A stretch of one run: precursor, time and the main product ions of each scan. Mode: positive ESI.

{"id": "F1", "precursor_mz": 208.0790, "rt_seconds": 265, "peaks": [[84.9613,87],[91.0545,9],[91.0609,7],[120.0816,5],[143.0842,7],[150.0234,7],[150.0312,8],[152.0630,19],[152.0696,6],[165.0423,6],[165.0735,54],[166.0753,8],[166.0851,7],[180.0771,5],[181.0878,4],[191.0738,12],[192.0839,26],[192.0942,9],[193.0891,100],[194.0856,6],[194.0969,9],[206.0905,6],[206.0996,23]]}

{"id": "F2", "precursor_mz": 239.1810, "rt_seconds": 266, "peaks": [[83.0871,24],[91.0562,7],[100.1130,77],[101.1174,7],[112.1128,100],[116.1186,4],[157.1321,27],[157.1431,20],[158.1470,6]]}

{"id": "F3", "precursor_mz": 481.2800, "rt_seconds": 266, "peaks": [[70.0641,8],[70.0692,7],[70.0738,6],[122.0387,4],[129.1017,5],[129.1107,4],[169.1332,9],[191.1504,6],[197.1300,6],[211.1431,5],[214.0895,6],[224.1759,5],[226.1566,7],[231.1350,100],[232.1358,6],[254.1549,6],[254.1873,4],[268.1834,7],[302.7142,12],[303.2097,5],[323.2139,5],[328.1889,73],[329.1810,6],[329.1917,13],[339.2355,5],[340.2450,8],[406.2939,5],[422.2807,8],[436.2826,16],[438.3049,23],[464.2842,6],[466.3003,8],[467.3177,6]]}

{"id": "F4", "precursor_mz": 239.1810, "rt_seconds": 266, "peaks": [[75.0530,6],[75.0603,9],[83.0859,24],[100.1124,56],[101.1181,4],[112.1133,100],[113.1145,5],[113.1209,5],[113.1269,4],[157.1351,58],[158.1364,6],[158.1468,4]]}

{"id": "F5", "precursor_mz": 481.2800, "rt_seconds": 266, "peaks": [[70.0646,6],[70.0702,5],[72.0811,4],[169.1333,9],[197.1267,6],[214.0879,4],[226.1546,10],[231.1351,100],[232.1401,8],[254.1819,4],[267.1780,5],[302.7103,12],[303.2130,7],[316.7117,7],[325.2292,6],[328.1887,65],[329.1871,10],[339.2369,7],[404.2729,6],[422.2767,4],[436.2858,10],[438.3115,14],[466.3126,5]]}

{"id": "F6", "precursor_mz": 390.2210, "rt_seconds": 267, "peaks": [[70.0696,4],[84.0821,100],[86.0948,8],[86.1018,7],[109.0324,4],[120.0831,7],[125.0797,5],[135.0883,5],[142.0887,7],[144.1018,61],[145.1089,5],[180.0843,5],[184.0792,5],[199.1778,7],[205.0590,4],[205.0724,5],[209.0688,6],[229.1541,4],[246.1317,6],[246.1490,5],[247.1358,5],[273.1340,4],[288.1487,7],[332.1938,5],[352.1934,4]]}

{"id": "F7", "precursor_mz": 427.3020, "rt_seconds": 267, "peaks": [[114.0916,100],[115.0956,4],[160.0725,5],[160.0808,9],[166.1230,8],[166.1315,4],[184.1347,12],[209.1685,4],[227.1750,28],[228.1573,4],[244.2022,5],[279.2061,16],[279.2189,5]]}

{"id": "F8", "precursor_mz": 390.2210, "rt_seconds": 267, "peaks": [[84.0779,43],[84.0847,100],[86.0921,9],[86.0992,19],[100.1099,22],[116.0611,19],[124.0767,11],[127.0426,13],[132.0919,15],[144.1030,88],[145.1059,10],[145.1166,10],[146.0572,10],[153.0583,10],[155.1147,12],[157.0752,11],[167.0511,13],[185.0904,9],[187.0812,9],[203.0682,17],[204.1281,17],[206.1217,23],[213.1027,12],[216.0973,20],[223.1604,9],[230.1647,12],[239.0431,11],[242.0218,18],[248.1238,9],[249.1916,19],[275.0525,18],[286.0739,9],[302.1245,10],[303.1768,19],[340.7493,9],[372.2217,15]]}

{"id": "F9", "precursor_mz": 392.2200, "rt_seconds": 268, "peaks": [[84.0497,5],[86.0983,100],[120.0806,8],[166.0847,8],[170.0180,9],[170.0247,7],[171.0158,10],[178.0513,6],[194.1541,4],[199.1850,32],[205.0117,7],[209.0847,5],[217.0197,7],[217.0349,13],[250.0166,4],[310.9736,6],[351.1825,7],[375.1189,6]]}

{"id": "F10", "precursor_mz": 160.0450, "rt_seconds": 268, "peaks": [[77.0391,13],[89.0376,10],[89.0437,5],[90.0467,13],[102.0485,16],[103.0515,6],[105.0385,5],[115.0582,10],[116.0497,6],[116.0570,6],[117.0572,100],[118.0589,7],[128.0506,10],[129.0566,25],[130.0649,5],[131.0505,7],[145.0539,20]]}

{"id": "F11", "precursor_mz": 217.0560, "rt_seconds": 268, "peaks": [[91.0534,5],[91.0598,4],[105.0724,7],[107.0487,12],[107.0567,6],[115.0556,7],[117.0688,5],[127.0497,8],[127.0578,16],[128.0620,68],[129.0657,8],[131.0453,5],[133.0643,8],[133.0727,5],[141.0730,4],[143.0880,11],[145.0696,5],[146.0721,11],[147.0774,6],[152.0611,21],[152.0691,6],[153.0724,8],[157.0653,7],[158.0743,9],[160.0517,12],[161.0615,9],[161.0958,8],[171.0816,100],[172.0833,8],[174.0644,6],[189.0826,5]]}

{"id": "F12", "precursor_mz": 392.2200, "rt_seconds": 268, "peaks": [[71.0718,18],[84.0835,23],[86.0999,100],[100.1126,20],[121.1065,17],[125.0662,28],[135.0397,21],[138.0606,19],[140.1085,24],[149.0511,17],[151.0399,38],[170.0193,19],[171.0201,24],[171.0276,16],[173.0381,25],[199.1789,50],[199.1897,24],[205.0183,60],[210.1068,25],[210.1620,15],[217.0258,17],[217.0353,47],[217.0890,44],[217.1059,27],[250.0039,25],[254.0812,28],[280.1249,25],[284.1085,20],[293.1269,18],[296.1289,17],[332.2282,16],[347.1794,23],[347.2462,17],[374.2180,23],[374.2553,26],[375.1970,24]]}

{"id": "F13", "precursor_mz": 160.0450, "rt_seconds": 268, "peaks": [[77.0392,15],[89.0393,14],[90.0485,23],[91.0507,5],[102.0459,11],[102.0534,4],[105.0286,6],[105.0352,9],[115.0561,11],[117.0582,100],[128.0508,8],[129.0594,17],[145.0515,13],[145.0601,11]]}

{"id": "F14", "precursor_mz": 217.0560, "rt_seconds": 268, "peaks": [[105.0683,6],[107.0468,5],[115.0566,8],[127.0558,22],[128.0626,60],[129.0684,7],[131.0476,6],[133.0651,13],[141.0670,6],[143.0855,18],[145.0629,5],[147.0804,9],[152.0657,26],[153.0705,22],[153.0792,4],[156.0569,8],[157.0660,4],[158.0731,12],[160.0513,12],[161.0608,18],[161.0931,6],[161.1012,7],[171.0819,100],[172.0826,10],[172.0951,5],[174.0681,6],[189.0908,4]]}

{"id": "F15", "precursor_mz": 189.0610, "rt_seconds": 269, "peaks": [[91.0528,28],[103.0586,15],[104.0633,24],[105.0698,52],[107.0500,58],[115.0553,44],[117.0765,14],[119.0493,11],[127.0550,27],[128.0623,99],[129.0595,12],[129.0684,19],[131.0406,15],[131.0481,57],[131.0570,20],[132.0538,26],[132.0614,24],[132.0723,15],[133.0620,25],[133.0698,11],[143.0535,13],[144.0607,26],[145.0629,27],[145.0699,51],[146.0722,35],[146.0849,17],[147.0470,11],[152.0683,19],[153.0711,21],[160.0517,100],[160.1101,16],[161.0605,32],[171.0832,18],[172.0933,13],[173.0584,17],[174.0663,23]]}

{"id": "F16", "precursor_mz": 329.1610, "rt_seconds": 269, "peaks": [[113.0428,4],[121.0248,7],[121.0356,6],[122.0691,4],[128.0742,7],[130.0494,8],[130.0702,5],[136.0797,7],[146.0559,5],[146.0670,12],[158.0593,4],[162.0677,5],[169.0701,7],[182.1010,4],[194.1072,6],[200.0737,5],[211.0863,33],[211.0939,62],[212.0852,17],[229.1031,100],[232.1003,5],[235.9975,4],[247.0778,9],[247.1123,64],[247.1548,4],[248.1115,9],[269.0878,4],[271.0907,6],[284.1245,8],[285.0907,4],[286.1180,4],[298.0771,6],[312.1977,8],[313.1122,4]]}

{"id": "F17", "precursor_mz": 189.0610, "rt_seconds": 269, "peaks": [[79.0536,9],[91.0558,20],[103.0546,21],[105.0727,39],[107.0490,40],[107.0571,13],[115.0541,59],[116.0634,16],[127.0589,28],[128.0621,100],[131.0447,36],[131.0522,35],[131.0578,24],[132.0546,31],[132.0639,14],[133.0578,11],[133.0684,30],[133.0748,10],[141.0694,21],[143.0458,11],[143.0875,12],[145.0609,17],[145.0699,9],[146.0758,19],[147.0835,19],[148.0507,10],[152.0633,32],[153.0740,29],[160.0527,82],[161.0539,12],[161.0599,9],[171.0772,11],[173.0614,11],[174.0640,21],[174.0728,56],[189.0634,12]]}

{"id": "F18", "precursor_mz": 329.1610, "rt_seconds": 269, "peaks": [[84.0508,9],[91.0531,9],[96.0806,10],[97.0690,10],[100.1161,11],[104.1094,8],[107.0846,7],[111.0509,12],[113.0218,9],[129.0144,8],[130.0704,8],[133.1015,7],[134.0938,9],[146.0630,33],[156.1402,11],[158.0587,9],[173.1392,10],[175.1107,9],[179.1034,8],[182.1030,8],[183.0586,13],[189.1153,8],[201.0657,10],[211.0921,46],[212.0735,8],[212.0887,15],[213.1060,7],[229.1001,100],[247.1081,7],[247.1207,10],[248.1259,9],[261.1392,8],[268.2121,7],[284.1240,8],[311.0495,8],[329.1610,14]]}

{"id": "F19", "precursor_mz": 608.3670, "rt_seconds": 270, "peaks": [[87.0447,5],[89.0603,45],[133.0868,100],[175.0975,6],[177.1135,40],[221.1376,6],[265.1690,5],[591.3637,17],[592.3649,7],[608.3726,41]]}

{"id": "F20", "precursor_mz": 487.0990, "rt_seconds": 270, "peaks": [[83.0826,8],[84.0815,28],[114.0977,8],[127.0409,12],[144.1006,26],[145.0507,8],[151.0772,8],[162.0801,10],[175.1204,48],[175.1298,10],[177.0624,10],[179.1102,9],[181.0712,14],[187.1048,14],[216.1597,17],[234.1101,13],[246.1286,9],[246.1417,12],[261.1135,10],[269.2279,16],[270.1246,12],[270.1470,9],[288.1234,8],[288.1444,53],[288.1529,21],[289.0664,28],[289.0801,45],[306.1703,16],[325.2611,9],[325.2774,8],[358.1366,13],[411.1521,19],[427.1940,8],[428.1836,18],[429.1592,19],[429.2169,100]]}

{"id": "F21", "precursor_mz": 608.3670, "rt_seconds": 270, "peaks": [[87.0450,4],[89.0612,42],[131.0699,4],[133.0863,100],[177.1128,26],[221.1376,5],[265.1685,5],[309.1945,4],[591.3613,17],[608.3759,26]]}

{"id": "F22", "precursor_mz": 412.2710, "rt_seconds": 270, "peaks": [[86.0597,8],[96.0847,15],[100.1101,12],[100.1155,9],[103.0377,7],[114.0932,100],[131.1217,8],[148.1206,6],[155.1293,12],[167.1082,14],[196.1689,12],[196.1756,15],[205.1742,9],[207.0598,8],[207.1517,6],[209.1590,8],[210.1527,16],[211.1577,6],[213.2039,13],[215.0580,10],[223.1053,11],[227.1723,8],[227.1798,22],[253.1524,7],[261.0691,7],[263.0819,9],[268.2094,9],[276.7365,7],[309.2480,7],[323.2315,10],[326.3001,11],[327.2812,11],[341.2498,7],[342.2727,7],[358.1493,9],[394.0921,7]]}

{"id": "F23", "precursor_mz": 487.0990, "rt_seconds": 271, "peaks": [[84.0829,24],[112.0901,8],[124.0818,10],[127.0394,12],[144.1033,40],[157.1074,14],[158.0885,12],[169.0789,11],[175.1156,32],[175.1267,28],[187.0695,8],[190.1002,9],[199.1149,10],[215.1451,15],[219.1274,8],[234.1236,14],[242.1245,11],[243.1348,11],[268.0089,8],[270.1390,13],[288.1462,15],[291.1131,11],[295.1640,12],[305.1196,14],[311.0907,14],[342.7468,13],[399.1894,21],[405.7113,8],[411.1371,10],[411.1556,9],[429.1596,8],[429.1790,12],[429.2131,100],[470.2648,11],[470.3080,9],[470.3325,8]]}

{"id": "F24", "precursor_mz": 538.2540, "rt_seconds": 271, "peaks": [[145.0521,20],[145.0606,20],[151.0808,39],[160.0773,41],[177.0580,56],[184.1067,21],[208.0708,21],[216.0941,28],[225.1296,18],[239.1101,21],[246.0966,44],[249.0648,16],[281.1718,21],[295.2519,21],[309.1176,27],[313.1591,28],[317.1041,18],[319.1413,18],[327.1299,18],[347.1511,20],[372.1588,17],[384.7462,18],[424.2290,18],[435.2541,17],[437.2453,44],[472.3260,39],[473.1757,21],[479.2184,16],[480.2277,27],[481.2688,24],[488.6761,22],[494.2819,100],[520.2835,28],[521.1762,28],[521.1975,18],[521.2779,25]]}

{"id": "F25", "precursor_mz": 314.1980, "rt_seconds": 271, "peaks": [[67.0573,5],[93.0717,5],[107.0754,5],[109.1011,9],[111.1158,8],[114.0896,42],[114.0965,32],[121.1111,9],[127.0440,7],[129.0681,6],[133.1017,16],[135.0843,7],[145.0270,6],[149.1407,5],[154.1272,48],[155.1309,9],[159.0932,5],[161.0997,9],[172.0123,6],[172.0455,7],[172.1352,100],[189.0719,7],[196.1388,14],[205.0916,6],[217.0987,7],[227.1071,7],[233.0789,6],[238.1127,6],[254.2021,9],[254.2157,30],[271.1305,6],[275.0495,6],[287.0945,10],[293.1451,7],[296.1787,6],[300.0983,6]]}

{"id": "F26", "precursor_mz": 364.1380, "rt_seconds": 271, "peaks": [[70.0805,5],[91.0552,9],[127.0526,4],[144.0806,100],[145.0875,7],[156.0785,18],[171.0937,18],[172.0966,4],[175.0879,15],[175.0951,8],[182.0586,11],[255.9647,5]]}

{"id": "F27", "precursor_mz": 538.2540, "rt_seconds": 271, "peaks": [[122.0586,26],[123.1167,27],[147.0673,25],[151.0762,74],[160.0780,82],[177.0529,44],[177.0678,25],[190.0638,31],[201.1239,25],[203.0828,23],[210.0948,31],[216.0938,98],[246.1094,38],[249.0821,26],[286.1853,51],[287.1245,28],[323.1264,32],[330.2100,27],[332.1949,36],[347.0918,27],[354.1536,50],[358.0867,25],[363.2246,28],[379.1406,25],[396.0864,29],[402.2990,26],[422.1621,30],[431.7475,32],[435.2624,32],[492.3483,35],[495.2030,44],[520.2885,29],[520.3580,28],[521.1773,55],[521.1923,69],[538.2510,100]]}

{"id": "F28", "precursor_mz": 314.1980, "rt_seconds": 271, "peaks": [[71.0539,7],[93.0735,12],[95.0502,5],[96.0805,5],[105.0718,9],[114.0907,100],[114.0975,78],[117.0721,9],[121.1101,12],[133.1074,7],[138.1087,8],[139.1120,7],[144.0545,8],[149.1034,9],[154.1230,26],[160.0293,13],[161.1026,5],[165.0694,5],[166.1241,8],[166.1340,5],[172.1338,99],[173.1405,8],[174.0730,5],[189.0456,11],[196.0738,5],[223.0779,10],[232.1464,7],[233.0729,13],[250.2268,6],[254.0663,10],[254.2152,35],[267.1256,10],[269.1119,6],[271.1268,22],[287.0748,7],[297.1201,7]]}

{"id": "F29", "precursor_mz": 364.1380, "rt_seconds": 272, "peaks": [[91.0544,9],[91.0598,4],[95.0600,5],[112.1113,6],[115.0534,5],[117.0338,5],[127.0816,6],[128.0554,6],[144.0809,100],[145.0793,6],[152.0566,5],[155.0806,5],[156.0822,13],[170.0648,9],[171.0939,20],[175.0836,6],[175.0980,4],[176.1276,9],[182.0626,20],[201.1033,5],[205.0444,5],[207.0703,9],[232.2113,4],[249.0845,6],[280.7043,5],[319.2291,5],[323.1546,4],[327.0640,10],[336.2245,5],[347.1436,7]]}

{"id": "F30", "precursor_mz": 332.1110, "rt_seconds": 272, "peaks": [[130.0656,24],[154.0654,20],[171.0918,12],[245.1063,7],[257.1084,100],[258.1150,66],[259.1229,54],[260.1359,4]]}

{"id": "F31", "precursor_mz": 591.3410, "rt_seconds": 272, "peaks": [[89.0568,16],[89.0628,32],[133.0858,100],[134.0889,5],[177.1152,20],[344.1226,9],[383.1121,8],[541.8771,4],[591.3488,5]]}

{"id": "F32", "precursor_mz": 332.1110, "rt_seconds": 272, "peaks": [[130.0652,26],[154.0661,20],[171.0924,14],[244.1013,5],[245.1145,4],[257.1079,100],[258.1152,62],[259.1226,55],[260.1266,6]]}

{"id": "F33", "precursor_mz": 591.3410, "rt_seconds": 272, "peaks": [[87.0439,4],[89.0607,69],[131.0742,5],[133.0870,100],[175.0983,7],[177.1123,31],[221.1459,4],[275.0532,10],[318.1528,5],[325.1147,7],[327.2110,4],[344.1122,7],[376.1996,5],[383.1102,8],[473.1784,4]]}

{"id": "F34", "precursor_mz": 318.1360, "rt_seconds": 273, "peaks": [[109.0744,41],[120.0829,40],[123.0568,46],[128.0498,20],[136.0653,32],[137.0722,61],[139.0467,20],[145.0862,40],[146.0600,100],[149.0872,35],[153.0732,58],[160.1140,21],[166.1311,29],[185.0748,25],[187.1427,33],[189.0838,45],[190.0922,42],[198.0615,19],[198.1069,29],[207.0749,25],[211.8662,30],[212.0581,19],[217.0931,25],[219.1506,58],[221.1367,23],[227.1331,19],[237.1082,36],[237.1627,21],[243.0606,33],[243.1795,27],[245.1068,25],[261.0334,32],[271.0573,22],[290.1700,21],[301.1104,60],[318.1366,29]]}

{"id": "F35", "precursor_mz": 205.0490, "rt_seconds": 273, "peaks": [[136.0217,20],[151.0332,6],[163.0328,100],[164.0373,8],[203.0659,9]]}

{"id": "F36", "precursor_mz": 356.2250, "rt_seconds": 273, "peaks": [[79.0559,4],[79.0619,4],[96.0867,5],[100.1156,8],[101.1147,4],[112.1145,8],[114.0915,100],[115.0857,5],[115.0932,12],[123.0797,6],[131.1199,9],[148.1194,5],[148.1261,4],[152.0507,5],[155.1347,10],[156.0874,6],[180.1501,12],[182.1599,7],[196.0864,9],[197.1872,10],[199.1874,9],[209.1690,4],[210.1509,15],[212.1729,8],[213.2000,9],[217.1602,5],[224.1306,5],[227.1833,6],[228.1624,11],[228.1851,6],[270.0829,8],[274.1537,4],[294.1410,5],[323.2364,6],[323.2512,10],[324.1170,4]]}

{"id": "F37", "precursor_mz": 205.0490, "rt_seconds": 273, "peaks": [[136.0227,20],[151.0330,6],[163.0328,100],[164.0393,5],[203.0635,13]]}

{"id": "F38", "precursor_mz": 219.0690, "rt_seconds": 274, "peaks": [[77.0355,10],[77.0424,12],[79.0544,18],[97.0149,10],[103.0594,11],[114.0343,21],[117.0619,11],[118.0726,17],[119.0356,15],[119.0880,15],[121.0860,45],[131.0492,12],[132.0475,10],[132.0827,13],[133.0626,17],[141.0109,100],[142.0289,26],[144.0852,14],[145.1016,11],[158.0798,10],[159.0831,15],[159.1146,13],[161.0544,10],[162.0944,13],[170.0218,18],[170.0303,16],[173.0497,13],[174.0656,23],[186.0727,11],[191.0681,25],[191.0784,25],[201.0477,89],[201.0589,33],[202.0466,21],[202.0581,25],[202.1683,9]]}

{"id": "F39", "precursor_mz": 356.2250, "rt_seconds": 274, "peaks": [[90.0425,4],[96.0798,10],[96.0881,9],[100.1126,15],[114.0914,100],[128.0762,5],[130.0579,4],[142.1266,9],[148.1238,8],[155.1348,17],[156.0832,4],[160.1037,7],[167.0727,8],[175.0376,4],[176.0554,10],[188.0688,5],[196.1741,14],[205.1651,5],[209.1743,7],[210.1467,10],[212.9857,5],[213.1969,7],[225.1084,5],[228.1546,5],[237.0923,7],[270.0550,5],[274.1339,10],[284.1195,5],[294.1328,9],[309.2516,8],[311.1055,5],[324.1049,4],[326.2865,13],[327.1009,4],[339.1315,5],[356.2252,6]]}

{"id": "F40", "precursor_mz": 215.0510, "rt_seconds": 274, "peaks": [[115.0556,13],[115.0630,10],[142.0665,12],[144.0859,4],[144.0937,7],[154.0608,7],[154.0747,7],[158.0718,5],[169.0770,100],[170.0789,8]]}

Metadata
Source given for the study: cover crops
Study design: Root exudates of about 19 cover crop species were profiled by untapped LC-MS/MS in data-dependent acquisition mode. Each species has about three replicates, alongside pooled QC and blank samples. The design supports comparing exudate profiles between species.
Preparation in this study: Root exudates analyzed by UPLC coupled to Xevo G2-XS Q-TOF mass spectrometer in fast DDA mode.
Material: root exudate
Title: CoverCrop RootExudates LCMS/MS DDA
Tags: cover crops
Accession: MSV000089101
